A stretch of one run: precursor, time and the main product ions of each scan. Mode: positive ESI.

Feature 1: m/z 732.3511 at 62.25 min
184.0514 100
392.3512 3
671.9669 2
676.3367 2
713.8959 3
714.7425 4
715.7468 2

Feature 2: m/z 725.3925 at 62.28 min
333.2926 29
339.9714 23
351.3167 100
706.7100 3
708.2294 41

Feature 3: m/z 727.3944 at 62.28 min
333.3805 20
335.4106 18
340.0362 19
341.0625 9
342.0395 18
351.3570 100
352.4229 42
668.6104 5
709.5586 27
710.4153 84

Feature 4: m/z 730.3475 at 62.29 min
115.0477 21
127.9105 14
138.9284 15
184.0726 22
222.0613 17
339.2858 29
431.2747 16
628.6810 20
674.6042 16
730.3517 100

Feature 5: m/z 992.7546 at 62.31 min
650.7327 5
668.7179 100
810.8079 6
829.2391 4
830.6368 45
831.3080 5
905.2623 10
932.7457 4
974.8361 12
975.9186 5

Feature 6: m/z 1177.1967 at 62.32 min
967.0015 19
1041.1575 42
1055.0802 30
1128.4769 17
1129.1151 60
1142.1713 21
1143.1481 100
1145.2246 33
1159.9424 15
1161.1492 59

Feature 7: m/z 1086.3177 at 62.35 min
280.9957 13
355.0246 57
356.0469 39
429.0728 44
430.0692 28
503.0901 31
504.1995 27
1038.0701 100
1052.2715 23
1054.1464 13

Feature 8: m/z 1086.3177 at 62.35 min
281.0615 34
341.0527 20
355.1050 100
429.1283 66
445.1622 17
503.1214 60
577.1719 16
1037.1412 98
1051.3024 27
1053.0735 17

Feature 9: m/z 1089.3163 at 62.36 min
355.0501 62
356.0610 45
357.0695 41
429.1635 28
430.1270 40
431.0978 30
504.1742 31
1039.6846 60
1040.3510 100
1054.2075 54

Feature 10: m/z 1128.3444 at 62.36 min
699.1286 26
759.2012 24
833.1370 12
924.0995 14
952.9504 19
967.0667 44
968.7819 25
1039.9110 21
1040.9857 100
1111.6804 35

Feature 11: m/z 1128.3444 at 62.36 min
609.2869 15
878.4103 14
906.2233 14
951.7792 17
965.2030 14
966.1014 19
1039.3907 32
1040.2507 100
1068.6285 14
1111.0813 13

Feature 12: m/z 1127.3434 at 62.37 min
951.1861 10
956.6700 12
965.1115 65
1000.0264 9
1039.1366 100
1042.4871 9
1066.9121 9
1067.8097 18
1068.7201 10
1109.8898 12

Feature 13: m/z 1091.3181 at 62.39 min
355.0864 26
356.0782 26
357.1103 40
431.1223 27
505.1565 20
1041.5010 32
1042.3425 100
1056.3638 27
1058.0951 27
1074.1174 24

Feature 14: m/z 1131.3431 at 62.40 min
501.5651 30
548.4812 39
783.1238 25
953.1093 30
984.8091 31
1016.7237 27
1043.1785 94
1096.1482 35
1114.6921 79
1115.3378 100

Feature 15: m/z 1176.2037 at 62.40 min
878.1447 8
965.1434 6
966.0813 12
1040.1405 45
1053.9952 33
1128.0142 100
1142.0272 71
1144.1072 36
1159.2170 10
1160.1790 29

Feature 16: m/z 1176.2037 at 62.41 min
951.0203 13
965.0275 17
1039.0890 59
1053.1786 34
1127.1168 100
1140.2576 10
1141.2249 74
1142.5074 11
1143.1395 35
1159.1653 27

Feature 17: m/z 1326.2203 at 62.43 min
1100.0631 39
1113.2542 9
1114.1437 28
1187.1989 21
1188.1382 100
1204.1506 14
1219.5719 21
1220.1943 52
1276.0895 32
1292.2787 18

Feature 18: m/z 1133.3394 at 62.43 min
628.6942 23
821.0312 16
971.0772 16
1014.8997 25
1028.9274 29
1045.0234 45
1074.1732 16
1115.0847 26
1116.0483 26
1117.0593 100

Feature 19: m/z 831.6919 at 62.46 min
184.0165 100
668.7290 3
669.7322 16
690.7686 3
787.6746 4
788.6367 23
813.7682 34

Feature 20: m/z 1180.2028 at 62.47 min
1042.1543 24
1043.1511 53
1057.2045 33
1130.3340 19
1131.1414 100
1144.3381 14
1145.2563 52
1147.1121 43
1163.1176 35
1180.1956 23

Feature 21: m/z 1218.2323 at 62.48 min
624.7969 26
625.7833 31
903.6539 40
1057.7035 44
1111.6179 31
1131.0647 35
1161.9218 26
1175.8162 25
1200.9513 100
1201.7351 41

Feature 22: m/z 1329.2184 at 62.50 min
1101.0985 14
1102.1079 39
1116.2579 26
1189.2458 23
1190.1595 100
1206.1493 20
1221.4799 35
1222.2368 70
1278.0966 40
1294.2028 20

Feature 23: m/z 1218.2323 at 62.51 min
594.7025 55
624.8336 26
774.7214 29
869.6024 29
1054.1121 29
1113.1270 44
1158.2572 52
1158.9733 34
1199.9198 100
1201.0704 42

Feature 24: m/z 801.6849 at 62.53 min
184.0555 100
185.0248 3
659.6939 3
660.7388 29
783.7814 14

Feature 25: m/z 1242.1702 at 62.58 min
1105.1866 32
1119.1230 29
1134.2930 14
1135.1694 48
1192.5443 25
1193.1929 100
1207.1884 36
1209.0271 27
1224.4180 13
1225.2029 34

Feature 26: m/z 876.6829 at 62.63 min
124.9998 3
184.0733 73
185.0770 2
876.6895 100

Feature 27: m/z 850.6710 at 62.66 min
124.9999 1
184.0733 40
185.0770 2
850.6732 100

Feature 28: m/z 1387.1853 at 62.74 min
1175.0414 19
1191.1376 14
1248.1141 16
1249.1824 88
1263.0557 23
1265.1807 25
1281.1027 30
1336.5027 13
1337.1735 100
1353.1787 49

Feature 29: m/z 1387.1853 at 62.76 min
1160.0685 11
1174.1106 22
1190.1536 14
1247.1910 14
1248.0507 86
1262.1957 12
1264.0565 39
1280.1926 18
1336.0505 100
1352.1620 51

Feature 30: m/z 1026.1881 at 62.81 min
147.0654 52
149.0446 100
221.0840 58
400.9841 50
460.9502 65
534.9686 61
594.9357 69
654.9036 63
728.9212 93
864.6870 75

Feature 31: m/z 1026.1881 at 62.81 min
831.0734 2
905.0583 23
993.0553 100
993.6789 4
1009.1146 12

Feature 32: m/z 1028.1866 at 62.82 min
147.0655 37
149.0446 77
221.0841 55
536.9695 27
596.9344 38
656.8991 30
728.9228 24
729.9219 34
730.9197 100
744.9732 25

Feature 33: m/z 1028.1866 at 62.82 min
906.2573 4
907.1480 19
995.0826 100
995.7622 3
1011.1135 14

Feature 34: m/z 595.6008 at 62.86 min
309.3859 59
310.3530 100
311.3148 50
312.2837 7
327.3429 18
328.3337 29
329.3456 12
576.6546 7
577.6476 12

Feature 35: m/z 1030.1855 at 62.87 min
907.1166 3
908.1718 5
909.1032 18
995.6049 2
997.0738 100
997.7874 3
1013.1176 16

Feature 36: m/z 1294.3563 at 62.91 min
281.0180 11
341.0267 19
355.0578 47
356.1093 12
429.0663 31
430.0039 22
503.1357 19
1244.1296 7
1259.0939 25
1260.2191 100

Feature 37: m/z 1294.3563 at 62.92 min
281.0092 22
325.0152 10
340.8812 21
355.0255 60
429.0618 76
445.1347 13
503.0844 44
577.2031 8
1258.1833 20
1259.1913 100

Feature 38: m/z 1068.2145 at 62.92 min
843.3920 21
844.3960 82
845.3998 23
899.4568 21
900.4570 100
901.4563 18
955.5148 15
956.5197 95
957.5164 28
1012.5733 23

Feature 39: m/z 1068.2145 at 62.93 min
955.7418 2
956.5773 17
957.5354 12
1011.8506 13
1012.6329 100
1013.5976 74

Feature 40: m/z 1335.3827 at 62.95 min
1118.0021 3
1122.5212 5
1159.9379 15
1173.2140 6
1174.1112 27
1247.1115 4
1248.0737 100
1275.6731 12
1318.3781 10
1319.3748 4

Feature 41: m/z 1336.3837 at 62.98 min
752.8459 58
814.8729 31
1080.1134 26
1116.3496 55
1176.1675 33
1191.3306 34
1230.4652 36
1250.0162 100
1266.9707 27
1278.1677 32

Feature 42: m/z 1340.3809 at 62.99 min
610.8067 29
910.1295 20
1096.1421 45
1192.3250 35
1227.4713 23
1250.8590 42
1252.0729 77
1322.3582 47
1324.2115 100
1325.3093 41

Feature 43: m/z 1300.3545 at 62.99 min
431.0953 1
1263.3409 1
1264.4333 1
1265.2484 3
1300.3657 100

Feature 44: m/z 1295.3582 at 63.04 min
355.1416 48
356.2241 22
357.1491 24
429.1603 39
430.1890 35
503.1552 20
504.2953 13
505.2590 16
1261.3163 54
1262.3854 100

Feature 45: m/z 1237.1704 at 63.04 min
1100.5836 19
1101.2092 24
1115.0144 15
1131.1860 7
1188.1882 8
1189.1284 100
1203.2705 13
1205.0588 81
1220.5021 11
1221.2788 40

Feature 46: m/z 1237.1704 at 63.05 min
1099.1345 9
1100.1455 40
1114.2291 27
1130.2533 9
1188.1211 100
1202.1639 17
1203.2489 16
1204.1727 70
1219.4583 27
1220.3546 43

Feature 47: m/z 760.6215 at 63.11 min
184.0002 27
364.2726 10
365.2768 12
392.3256 10
393.3084 13
420.3604 15
421.3550 24
422.3398 14
619.6227 100
742.6552 12

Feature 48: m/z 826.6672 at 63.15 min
183.9940 100
221.9659 4
627.6365 18
643.7866 4
685.7328 72
725.5844 7
766.7333 40
767.6996 88
768.4161 4
808.7542 2

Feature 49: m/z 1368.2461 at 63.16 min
371.2229 28
488.1973 28
624.5508 29
732.0049 35
780.7616 38
802.9431 26
1117.8800 38
1280.9935 67
1308.8719 35
1351.0723 100

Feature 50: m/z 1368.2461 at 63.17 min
572.5521 23
773.0178 24
783.8292 24
929.4147 28
991.5735 25
1191.9039 29
1218.4426 32
1350.1229 100
1351.1262 65
1353.5643 21

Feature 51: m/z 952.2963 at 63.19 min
237.0728 17
311.1043 3
607.2233 4
681.2386 7
902.4070 13
903.2782 100

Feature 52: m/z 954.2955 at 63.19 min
163.0603 5
207.0684 2
223.0637 3
237.0792 100
238.0796 26
239.0756 19
311.0977 6
312.0989 2

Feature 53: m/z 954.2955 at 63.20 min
237.0220 12
238.0265 4
239.0166 3
683.2159 4
904.2319 18
905.2219 100

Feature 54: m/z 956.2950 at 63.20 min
163.0603 6
223.0637 3
237.0791 100
238.0797 44
239.0757 53
240.0767 9
241.0721 3
311.0976 5
312.0987 3
313.0953 4

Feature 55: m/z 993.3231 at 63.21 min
496.6522 59
497.5856 100
498.6568 58
624.5613 4
905.6803 6
906.3307 8
933.7416 4
934.6357 4
976.0763 5
976.9306 5

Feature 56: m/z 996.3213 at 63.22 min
498.7045 24
499.7264 40
672.8076 19
740.5456 21
817.0788 16
834.2182 24
908.2100 100
909.6396 22
936.6941 39
979.0119 39

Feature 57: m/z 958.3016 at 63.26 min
163.0603 7
223.0640 4
237.0791 100
238.0795 61
239.0756 88
240.0767 28
241.0721 15
311.0978 4
312.0973 4
313.0956 5

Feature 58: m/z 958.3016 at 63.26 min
237.0336 2
238.0542 1
239.0219 2
240.0352 1
685.3342 1
687.3559 1
907.8401 3
908.5742 9
909.3185 30
958.3068 100

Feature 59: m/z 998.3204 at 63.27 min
158.9280 52
196.9258 51
267.0817 47
287.8336 52
390.8391 49
594.9426 62
595.9271 60
672.8268 49
873.0244 50
909.8248 100

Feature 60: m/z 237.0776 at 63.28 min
116.9678 68
134.9785 5
152.9891 2
195.0360 27
207.0686 14
223.0637 16
237.0792 100

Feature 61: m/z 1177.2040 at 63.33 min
954.0430 6
968.0640 11
1041.0156 14
1042.0850 40
1072.1489 8
1129.5793 13
1130.2545 39
1144.1095 100
1146.2023 15
1162.3403 10

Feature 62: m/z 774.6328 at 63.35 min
184.0186 100
633.6846 11
731.6095 4
756.7408 2

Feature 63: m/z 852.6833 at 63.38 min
124.9997 1
184.0732 51
185.0769 2
852.6890 100

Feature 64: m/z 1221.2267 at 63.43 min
596.7546 27
755.6820 26
891.0963 31
1020.8904 27
1059.7831 31
1133.1483 27
1161.5787 100
1172.2441 27
1186.3932 33
1203.0510 33

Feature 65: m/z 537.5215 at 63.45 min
141.0858 18
155.0418 22
169.0741 17
225.1410 31
239.2522 12
263.2011 26
281.2003 100
297.2078 28
504.0961 24
519.8748 84

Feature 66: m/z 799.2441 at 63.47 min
184.0027 30
185.0924 4
615.6942 6
657.6738 7
738.7472 7
739.6116 100
740.6730 44
755.6498 5
780.7800 4
781.8063 5

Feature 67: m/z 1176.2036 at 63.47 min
965.1027 4
966.0624 5
1040.0653 27
1054.1427 18
1070.2816 18
1128.1882 24
1140.6969 3
1142.1127 100
1143.9584 19
1160.2119 11

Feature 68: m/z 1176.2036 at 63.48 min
547.3063 4
951.0578 5
965.1710 14
1039.0753 35
1053.0642 15
1069.2593 13
1127.1512 51
1141.0664 100
1143.2142 9
1159.0400 19

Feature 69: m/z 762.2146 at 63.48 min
149.0447 48
184.0730 100
221.0842 27
281.0507 41
282.0513 29
283.0478 51
301.0587 24
343.0151 40
357.0669 23
417.0341 26

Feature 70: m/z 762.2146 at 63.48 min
280.9921 67
282.0237 54
283.0013 100
284.0001 32
431.1165 55
433.1075 34
505.1208 90
506.1190 60
507.1164 91
620.6095 34

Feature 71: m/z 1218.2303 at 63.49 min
490.4156 29
639.6917 28
834.0981 34
1026.2633 34
1090.6864 28
1121.0994 32
1130.9907 100
1190.1221 28
1201.2045 48
1202.4261 42

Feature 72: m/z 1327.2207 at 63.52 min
1101.0344 52
1115.1285 37
1188.3943 21
1189.1738 96
1203.2422 29
1205.2396 27
1221.0800 78
1276.4202 17
1277.1866 100
1293.1926 38

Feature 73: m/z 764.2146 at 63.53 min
282.0126 15
283.0020 41
284.0069 22
285.0286 24
433.0887 21
506.1634 18
507.1232 39
508.1062 21
509.1104 26
764.2156 100

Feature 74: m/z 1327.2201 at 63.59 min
1026.0930 11
1100.0487 27
1114.1550 26
1187.9462 100
1202.2329 31
1204.1554 10
1219.3289 12
1220.1562 59
1275.9126 85
1292.1349 41

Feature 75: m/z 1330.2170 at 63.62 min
1103.0826 40
1117.0925 22
1190.2114 24
1191.0809 51
1205.0470 29
1207.1172 17
1222.4656 13
1223.1271 17
1278.9891 100
1295.2196 27

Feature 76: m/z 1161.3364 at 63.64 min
355.2263 43
356.2255 31
361.1898 31
429.2358 56
430.1906 74
504.1517 27
1102.3087 31
1112.5023 100
1113.4291 63
1127.3180 30

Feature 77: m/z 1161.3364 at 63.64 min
252.0083 13
355.1173 82
356.0638 27
429.1758 75
430.1604 60
1072.9418 15
1096.2107 21
1111.6746 38
1112.3201 100
1126.2607 34

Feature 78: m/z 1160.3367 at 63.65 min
281.1562 49
341.0209 22
355.0310 62
429.1355 100
445.1531 27
503.1550 46
593.3159 22
1111.2363 94
1125.3030 40
1141.9073 25

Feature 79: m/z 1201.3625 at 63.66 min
496.2680 60
547.1505 37
1040.8649 64
1090.0503 48
1113.0605 38
1114.2529 100
1142.3860 39
1158.8013 33
1167.1816 38
1183.8770 29

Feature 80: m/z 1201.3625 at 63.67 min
547.3155 11
951.0864 15
1024.9840 14
1039.2715 25
1113.1454 100
1114.1167 12
1141.9672 10
1142.9189 11
1172.0514 11
1183.1825 40

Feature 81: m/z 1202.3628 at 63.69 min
500.5424 30
622.6415 42
758.1163 100
1069.2953 23
1105.1021 57
1115.9266 39
1145.1428 27
1169.2671 35
1182.3340 43
1186.3341 42

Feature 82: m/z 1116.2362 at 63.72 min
906.1549 20
980.1555 25
993.2452 17
994.1627 100
1009.6542 11
1010.3004 50
1068.1859 57
1082.2544 37
1084.1167 26
1100.1233 54

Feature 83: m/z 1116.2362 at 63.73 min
905.0930 25
979.0676 30
992.5483 16
993.1913 100
1009.2187 46
1067.1036 70
1081.1748 53
1083.1827 26
1098.3827 14
1099.2318 39

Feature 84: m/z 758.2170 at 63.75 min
147.0654 23
149.0447 50
221.0841 46
225.0426 21
281.0507 100
299.0611 53
341.0173 72
355.0693 40
359.0281 37
415.0361 48

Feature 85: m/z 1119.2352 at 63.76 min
622.8672 34
623.8375 41
981.9548 23
995.3171 30
996.2400 100
1011.3024 16
1012.2229 73
1070.1581 52
1084.1085 60
1102.1455 46

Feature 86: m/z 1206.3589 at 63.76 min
369.2772 15
595.1547 24
824.6697 29
832.3864 17
908.0938 16
984.9293 21
1042.6665 22
1043.7682 39
1188.3187 25
1191.2372 100

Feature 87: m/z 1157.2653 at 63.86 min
573.5311 28
608.9351 30
877.5242 39
965.0304 31
995.9337 35
1041.9639 29
1072.5569 37
1121.0815 32
1139.0593 100
1142.7938 40

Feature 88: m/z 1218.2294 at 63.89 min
365.8428 28
513.4755 29
964.9799 49
1042.1381 68
1130.2496 100
1130.9534 26
1160.2753 64
1174.2292 31
1200.0392 39
1201.1458 27

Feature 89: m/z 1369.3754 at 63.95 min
341.1368 9
355.0840 33
356.1073 17
429.1638 24
430.1312 16
431.2045 16
503.2132 10
1334.1985 8
1335.5525 38
1336.4374 100

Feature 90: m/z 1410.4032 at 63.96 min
738.6207 27
769.6582 37
817.4286 44
838.2617 27
845.5966 38
978.6804 24
1039.8094 35
1321.9374 29
1351.3217 26
1393.2094 100

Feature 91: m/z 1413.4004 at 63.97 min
734.4377 15
760.1836 27
877.7456 34
903.8833 15
1266.6149 34
1276.2831 26
1322.9495 30
1396.1271 40
1397.2374 100
1398.4824 27

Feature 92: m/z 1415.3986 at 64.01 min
547.5889 14
843.4696 49
851.4530 23
869.4399 24
1192.3530 15
1266.3296 25
1268.3706 28
1397.3864 19
1399.2854 100
1400.3147 34

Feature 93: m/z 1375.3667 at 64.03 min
162.8206 49
232.7401 49
276.7264 48
413.8321 49
438.0618 54
624.1754 49
746.4515 57
813.6910 50
1359.3204 100
1360.2930 87

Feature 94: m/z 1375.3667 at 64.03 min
1340.1478 100

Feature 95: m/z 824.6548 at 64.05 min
120.9661 24
146.9818 60
164.0083 49
184.0733 43
619.6021 50
641.5847 26
661.6128 39
683.5941 42
765.5761 100
766.5790 29

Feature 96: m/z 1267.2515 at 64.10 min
1041.1748 11
1128.2241 6
1129.1320 27
1143.1991 8
1161.0229 7
1216.1630 10
1217.1532 100
1232.5951 8
1233.3030 24
1250.1007 11

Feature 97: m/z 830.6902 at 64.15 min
183.9667 100
184.9523 23
185.9569 6
688.7672 2
689.6454 24
771.5745 6
787.5351 14
812.7690 3

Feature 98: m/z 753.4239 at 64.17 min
340.0115 23
361.4113 34
379.3956 100
392.3877 3
734.9627 3
736.2603 26

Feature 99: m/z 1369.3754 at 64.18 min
341.1303 12
355.0852 34
356.1396 7
429.0909 29
430.1530 18
431.0705 7
503.2041 22
504.1827 12
1334.3185 30
1335.3662 100

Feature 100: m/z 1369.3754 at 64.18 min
281.1082 11
340.9806 22
342.0614 12
355.0497 27
429.0726 39
430.1152 11
503.1758 26
504.1462 17
1333.1852 26
1334.2644 100

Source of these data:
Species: Homo sapiens
MS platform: LTQ Orbitrap Velos
Method: lipidomics, positive mode
Time: 12 hours
Treatment: MERS-CoV expressing RFP infection
Material: Calu-3 2B4 cells
Project: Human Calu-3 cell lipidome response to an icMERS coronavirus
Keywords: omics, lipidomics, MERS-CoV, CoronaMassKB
